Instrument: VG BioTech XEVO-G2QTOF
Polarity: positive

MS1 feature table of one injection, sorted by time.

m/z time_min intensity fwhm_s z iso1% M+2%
89.007 10.66 1.1e2 3 - - -
186.982 10.67 3.6e2 5 - - -
195.994 10.67 2.7e2 5 - - -
149.930 10.67 1.3e2 4 - - -
158.960 10.67 2.5e2 1 - - -
190.953 10.67 1.2e2 3 - - -
90.510 10.68 1.4e2 2 - - -
142.119 10.68 1.1e2 2 - - -
254.150 10.68 1.2e2 2 - - -
131.533 10.68 2.9e2 9 - - -
114.015 10.68 1.5e2 1 - - -
284.913 10.69 1.8e2 1 - - -
99.512 10.69 1.6e2 3 - - -
156.988 10.69 1.7e2 1 - - -
142.990 10.69 1.5e2 5 - - -
113.963 10.69 1.4e2 2 - - -
141.959 10.70 2.8e2 3 - - -
142.124 10.70 1.6e2 2 - - -
281.248 10.70 1.4e2 1 - - -
254.914 10.70 1.1e2 2 - - -
130.050 10.70 1.2e2 2 - - -
141.983 10.71 2.6e2 3 - - -
158.964 10.71 2.7e2 1 - - -
85.076 10.71 1.1e2 1 - - -
109.026 10.71 1.0e2 2 - - -
284.910 10.72 2.8e2 2 - - -
188.976 10.72 2.2e2 1 - - -
109.022 10.72 2.2e2 2 - - -
140.995 10.72 2.1e2 10 - - -
224.167 10.72 1.7e2 4 - - -
156.992 10.72 1.4e2 2 - - -
132.532 10.72 1.3e2 1 - - -
113.017 10.72 3.3e2 6 - - -
186.985 10.72 2.9e2 2 - - -
171.147 10.72 2.1e2 2 - - -
195.992 10.72 2.1e2 2 - - -
172.956 10.73 1.7e2 3 - - -
168.002 10.73 1.1e2 3 - - -
91.503 10.73 2.7e2 4 - - -
186.954 10.73 1.5e2 3 - - -
